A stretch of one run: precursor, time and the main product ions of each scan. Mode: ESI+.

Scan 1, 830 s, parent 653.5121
180.1115 <24>
233.1463 <20>
247.1655 <33>
277.1742 <20>
289.1753 <20>
307.2590 <19>
344.2436 <21>
346.2480 <115>
347.2484 <15>
348.2589 <34>
615.5275 <19>
649.7792 <31>
651.4918 <99>
653.5108 <1000>

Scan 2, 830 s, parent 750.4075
693.3452 <98>
694.3480 <47>
695.3450 <46>
709.3798 <1000>
710.3854 <462>
711.3785 <452>
712.3779 <188>
713.3865 <39>
746.5118 <52>
747.5176 <47>

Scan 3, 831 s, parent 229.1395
118.9728 <135>
142.9892 <89>
144.0758 <135>
161.0188 <101>
163.9574 <97>
189.0559 <46>
189.1058 <72>
229.1413 <1000>

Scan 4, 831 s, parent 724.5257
149.0976 <157>
203.1832 <170>
361.2722 <1000>
362.2721 <231>
364.2566 <279>
485.2863 <154>
560.5033 <197>
561.5013 <138>
583.5077 <378>
655.5269 <157>
656.5368 <186>
659.5222 <197>
667.4891 <144>
724.5336 <750>

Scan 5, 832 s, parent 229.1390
144.1872 <157>
147.0558 <63>
147.0767 <57>
165.9222 <57>
181.9675 <60>
186.9787 <85>
189.1142 <63>
213.1134 <54>
229.1366 <1000>

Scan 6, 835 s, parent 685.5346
184.0696 <20>
189.1663 <29>
205.0289 <21>
265.2794 <25>
291.1983 <21>
310.2965 <25>
328.2840 <25>
484.9970 <39>
485.4365 <20>
598.2374 <25>
647.5208 <36>
682.5438 <76>
683.5182 <115>
685.5386 <1000>

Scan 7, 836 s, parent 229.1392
118.9714 <81>
122.9721 <31>
145.9528 <42>
148.0815 <81>
163.9627 <44>
189.1063 <57>
191.1514 <62>
211.1287 <76>
229.1402 <1000>

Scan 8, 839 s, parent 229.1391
91.9788 <76>
114.9443 <69>
119.9735 <87>
129.9691 <80>
130.0834 <111>
148.1172 <94>
149.0709 <104>
151.1087 <94>
163.9615 <97>
174.1093 <115>
190.0608 <90>
211.1236 <108>
229.1377 <1000>

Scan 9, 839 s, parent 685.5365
255.1297 <25>
282.2847 <22>
305.1161 <30>
526.7637 <23>
585.4911 <26>
631.4813 <23>
652.8663 <30>
670.6838 <23>
682.4822 <31>
682.5538 <139>
682.7836 <23>
683.4733 <59>
683.5294 <106>
685.5363 <1000>

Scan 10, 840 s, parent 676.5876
87.0435 <111>
145.1024 <66>
243.1575 <77>
307.2598 <302>
346.2468 <109>
374.2629 <70>
537.4891 <83>
538.4821 <85>
615.5294 <81>
631.5471 <87>
673.5306 <515>
674.4318 <113>
674.5389 <240>
676.5783 <1000>

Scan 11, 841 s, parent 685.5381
101.0728 <32>
149.0062 <42>
295.1765 <36>
377.2668 <38>
472.0212 <33>
638.4690 <49>
648.4207 <33>
666.6369 <46>
667.7884 <80>
681.5392 <38>
682.5447 <137>
683.1432 <34>
683.5142 <91>
685.5344 <1000>

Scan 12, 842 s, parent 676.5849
100.1152 <82>
142.9395 <124>
264.2643 <129>
289.2155 <73>
307.2652 <104>
537.5002 <129>
584.0566 <76>
593.5005 <71>
607.4694 <80>
607.5363 <111>
631.5292 <80>
673.5328 <324>
674.5336 <224>
676.5780 <1000>

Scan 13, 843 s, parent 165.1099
120.0771 <965>
120.9794 <207>
124.0873 <1000>
147.0955 <448>
148.0908 <414>

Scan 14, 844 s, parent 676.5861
147.1152 <80>
149.0931 <55>
283.2896 <76>
307.2610 <117>
459.1962 <53>
531.4541 <90>
537.4918 <53>
613.4870 <58>
615.5283 <55>
631.5146 <59>
673.4723 <58>
673.5453 <389>
674.5378 <214>
676.5901 <1000>

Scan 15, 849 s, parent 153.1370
112.0856 <68>
153.1372 <1000>

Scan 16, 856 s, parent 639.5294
107.0855 <40>
203.0147 <39>
221.2257 <34>
329.2444 <34>
333.2882 <37>
406.9028 <34>
502.4754 <38>
547.5207 <59>
549.5234 <39>
573.5123 <43>
625.0133 <34>
636.5298 <130>
637.5170 <140>
639.5362 <1000>

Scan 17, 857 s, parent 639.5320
124.1234 <18>
237.2192 <19>
330.2500 <52>
501.4772 <29>
503.5101 <19>
547.5057 <54>
574.5129 <23>
591.3325 <21>
592.5016 <24>
636.5013 <33>
636.9295 <22>
637.5187 <85>
637.9227 <30>
639.5316 <1000>

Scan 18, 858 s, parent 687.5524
101.0703 <58>
362.2599 <42>
466.8332 <48>
619.2365 <50>
667.4569 <158>
667.7902 <83>
668.1197 <144>
668.4551 <50>
683.5447 <79>
684.5401 <50>
685.4337 <59>
685.5328 <251>
685.7957 <59>
687.5466 <1000>

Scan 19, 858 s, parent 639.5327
379.1819 <25>
440.3556 <34>
475.4574 <30>
501.4626 <44>
547.5057 <48>
574.5273 <30>
593.5558 <26>
635.5024 <29>
636.4014 <46>
636.5248 <51>
636.9410 <30>
637.1915 <31>
637.5311 <57>
639.5326 <1000>

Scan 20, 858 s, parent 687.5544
223.1262 <49>
308.1842 <49>
345.2330 <48>
545.4172 <53>
667.4562 <215>
667.7902 <71>
668.4540 <132>
679.4684 <51>
683.5612 <51>
684.4316 <68>
684.5521 <124>
685.4675 <80>
685.5334 <119>
687.5557 <1000>

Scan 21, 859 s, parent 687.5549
209.1561 <38>
223.1261 <51>
335.7984 <37>
452.7078 <37>
619.5204 <44>
657.5013 <40>
667.4450 <44>
667.7889 <72>
668.4478 <47>
668.7913 <75>
683.5374 <40>
685.4626 <40>
685.5331 <307>
687.5530 <1000>

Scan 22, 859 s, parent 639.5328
141.0734 <39>
185.1270 <28>
215.1423 <38>
217.1860 <33>
223.1237 <33>
485.8067 <44>
502.4791 <34>
617.6493 <32>
636.4432 <43>
636.5190 <98>
637.1025 <40>
637.3496 <53>
637.5244 <149>
639.5315 <1000>

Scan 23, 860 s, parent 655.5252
653.5106 <852>
655.5272 <1000>

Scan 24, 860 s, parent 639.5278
80.9459 <51>
137.1328 <65>
151.1504 <57>
152.0798 <49>
207.2118 <49>
245.2278 <49>
313.2622 <59>
330.2479 <150>
459.1863 <61>
474.3797 <53>
621.5363 <55>
637.4722 <53>
637.5275 <102>
639.5310 <1000>

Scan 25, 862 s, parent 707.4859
184.0742 <433>
335.3027 <80>
359.2680 <117>
485.2925 <107>
563.4911 <92>
639.4155 <101>
639.4959 <1000>
640.5085 <393>
665.4949 <83>
670.9631 <107>
704.5867 <190>
704.9251 <98>
705.4557 <169>
705.5464 <316>

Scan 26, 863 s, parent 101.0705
92.5803 <140>
93.2642 <152>
95.0499 <86>
101.0702 <1000>

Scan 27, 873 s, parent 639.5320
101.0676 <32>
182.9460 <43>
265.2655 <38>
342.8656 <30>
396.2062 <31>
567.5518 <31>
591.5493 <46>
593.5917 <43>
636.9212 <46>
637.2007 <50>
637.4446 <35>
637.5128 <52>
637.6144 <48>
639.5314 <1000>

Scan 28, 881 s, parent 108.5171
76.9330 <77>
87.0028 <464>
88.0046 <255>
89.9511 <77>
95.9996 <155>
96.9536 <227>
97.0094 <150>
98.0133 <1000>
99.0129 <109>
99.9505 <132>
105.0139 <132>
106.0127 <168>
107.0164 <168>

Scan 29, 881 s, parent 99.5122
78.9998 <60>
82.9957 <33>
87.0041 <62>
88.0038 <432>
89.0004 <51>
90.9541 <36>
96.0084 <76>
97.0097 <1000>
98.0073 <249>

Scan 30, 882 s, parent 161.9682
76.9365 <104>
86.9411 <138>
114.9553 <119>
115.9595 <194>
117.9799 <1000>
119.9552 <90>
119.9750 <138>
127.9760 <246>
129.9685 <138>
130.9444 <112>
133.9708 <157>
143.9603 <302>
155.9745 <108>
161.9691 <892>

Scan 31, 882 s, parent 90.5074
77.9999 <58>
79.0002 <217>
87.0047 <482>
88.0046 <1000>
89.0022 <252>

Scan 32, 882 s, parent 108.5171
77.0032 <49>
78.0003 <135>
86.0071 <128>
87.0051 <1000>
91.0086 <48>
95.0107 <45>
95.9857 <49>
96.0084 <396>
97.0088 <81>
98.0133 <795>
99.9400 <62>
103.0663 <52>
105.0136 <99>
106.0169 <55>

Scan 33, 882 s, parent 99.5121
79.0009 <135>
79.9968 <32>
87.0049 <132>
87.0296 <30>
88.0049 <599>
89.0039 <112>
90.9511 <34>
96.0086 <162>
97.0097 <1000>
98.0067 <199>

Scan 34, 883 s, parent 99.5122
77.9974 <96>
79.0017 <91>
82.9969 <73>
87.0042 <831>
88.0044 <601>
89.0030 <119>
90.9464 <47>
91.0093 <52>
92.9478 <75>
96.0095 <304>
97.0098 <1000>
98.0051 <101>

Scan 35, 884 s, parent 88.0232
77.9987 <523>
85.9630 <95>
86.0074 <1000>

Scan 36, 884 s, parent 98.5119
76.9976 <40>
78.0006 <281>
78.9986 <112>
83.9973 <43>
87.0039 <1000>
88.0040 <313>
90.0076 <41>
90.9484 <35>
92.9489 <46>
95.0329 <43>
96.0091 <636>
97.0087 <478>

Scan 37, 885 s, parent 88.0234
77.9992 <729>
82.9944 <229>
86.0064 <1000>

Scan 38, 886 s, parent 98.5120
77.9993 <133>
83.9960 <56>
86.0071 <78>
87.0050 <1000>
88.0049 <229>
90.9473 <38>
96.0093 <730>
97.0097 <269>

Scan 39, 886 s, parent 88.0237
77.0022 <283>
77.9986 <472>
79.0013 <82>
82.9989 <94>
86.0067 <1000>

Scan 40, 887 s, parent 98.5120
77.9995 <198>
87.0045 <1000>
88.0043 <156>
90.9480 <78>
93.9572 <32>
95.0111 <85>
96.0091 <837>
97.0092 <281>

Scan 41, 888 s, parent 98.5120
74.9578 <43>
77.9986 <67>
79.9976 <44>
87.0044 <1000>
87.0776 <36>
88.0040 <85>
90.0074 <31>
95.0122 <52>
96.0090 <521>
97.0072 <67>

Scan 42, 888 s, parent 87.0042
84.0168 <1000>
87.0059 <760>

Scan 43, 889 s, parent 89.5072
77.9996 <140>
86.0062 <79>
87.0045 <1000>

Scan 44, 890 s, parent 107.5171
75.0101 <346>
84.0013 <122>
84.0156 <199>
86.0071 <1000>
87.0015 <205>
88.0035 <106>
93.0208 <612>
95.0111 <253>
95.0330 <151>
95.0939 <87>
99.0571 <87>
101.0224 <99>
102.0250 <87>
104.0162 <106>

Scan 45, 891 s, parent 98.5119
77.9988 <157>
86.0065 <32>
87.0042 <1000>
88.0045 <47>
90.9479 <60>
95.0118 <55>
96.0092 <891>
97.0094 <62>

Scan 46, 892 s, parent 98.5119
77.9998 <191>
86.0074 <72>
87.0042 <1000>
88.0043 <32>
95.0121 <55>
96.0089 <628>
97.0108 <104>

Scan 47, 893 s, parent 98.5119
77.9980 <95>
86.0076 <33>
87.0045 <1000>
90.9473 <45>
95.0126 <33>
96.0090 <634>
97.0111 <44>

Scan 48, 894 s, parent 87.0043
77.9987 <446>
81.9979 <365>
84.0179 <1000>
87.0056 <351>

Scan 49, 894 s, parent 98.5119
77.9993 <87>
82.9980 <41>
86.0059 <75>
87.0047 <1000>
90.9479 <73>
96.0090 <614>
97.0094 <45>

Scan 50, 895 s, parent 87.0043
75.0080 <438>
76.9989 <1000>
84.0161 <763>
87.0057 <550>

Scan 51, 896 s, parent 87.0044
76.9989 <293>
84.0146 <1000>
85.0175 <353>
87.0024 <747>

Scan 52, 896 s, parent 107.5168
75.0112 <401>
76.9968 <147>
78.0000 <175>
83.0479 <198>
84.0113 <254>
86.0073 <1000>
87.0055 <378>
93.0201 <537>
94.9997 <169>
95.0104 <186>
96.0097 <220>
97.9485 <119>
104.0159 <181>
105.0296 <316>

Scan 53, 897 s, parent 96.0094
77.9990 <101>
82.9973 <38>
86.0063 <140>
87.0047 <1000>
96.0094 <305>

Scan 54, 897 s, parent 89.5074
77.9997 <147>
86.0065 <88>
87.0047 <1000>
88.0047 <48>

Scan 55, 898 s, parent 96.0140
77.0027 <35>
77.9995 <73>
86.0074 <111>
87.0044 <1000>
90.9483 <31>

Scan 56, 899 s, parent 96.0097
78.0019 <36>
86.0075 <134>
87.0046 <1000>
96.0095 <257>

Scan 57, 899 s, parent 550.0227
74.9348 <62>
115.9581 <256>
133.9708 <90>
453.9567 <52>
526.5048 <60>
526.9908 <970>
527.4905 <286>
527.6147 <44>
537.5065 <140>
538.5018 <1000>
539.0018 <259>
539.5059 <57>
539.9969 <75>
545.9518 <75>

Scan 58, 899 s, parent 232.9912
90.9466 <428>
100.9297 <161>
113.9644 <166>
116.9595 <147>
132.9579 <189>
148.9862 <152>
164.9843 <1000>
168.9256 <235>
180.8728 <184>
192.9780 <290>
194.0523 <152>
209.9772 <378>
210.9603 <198>
223.9621 <198>

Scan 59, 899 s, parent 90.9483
78.0001 <94>
87.0047 <1000>
90.9480 <77>

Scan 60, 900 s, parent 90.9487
77.9987 <73>
87.0046 <1000>
90.9473 <149>

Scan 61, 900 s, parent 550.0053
113.9673 <52>
115.9584 <236>
133.9681 <148>
184.9501 <51>
453.9460 <49>
525.9872 <71>
526.9937 <1000>
527.4927 <341>
527.9944 <81>
529.4991 <67>
537.5013 <56>
537.9860 <52>
538.5001 <789>
539.0068 <232>

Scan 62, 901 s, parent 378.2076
83.0269 <82>
161.0029 <82>
166.0062 <103>
190.8742 <103>
250.0678 <76>
335.1653 <287>
337.1826 <357>
337.9290 <87>
339.1941 <103>
339.2209 <91>
353.1716 <134>
353.2032 <155>
355.1927 <1000>
356.1956 <268>

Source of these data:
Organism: Mus musculus
Mass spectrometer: maXis
Preparation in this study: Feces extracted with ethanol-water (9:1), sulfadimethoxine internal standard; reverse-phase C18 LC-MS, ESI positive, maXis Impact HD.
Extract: ethanol-water (9:1)
Treatment: high-fat diet
Material: feces
Method: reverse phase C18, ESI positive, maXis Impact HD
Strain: C57Bl/6
Genotype: wild type
Health: NASH, obesity, HCC
Time: 11 months
Antibiotics: none
Project: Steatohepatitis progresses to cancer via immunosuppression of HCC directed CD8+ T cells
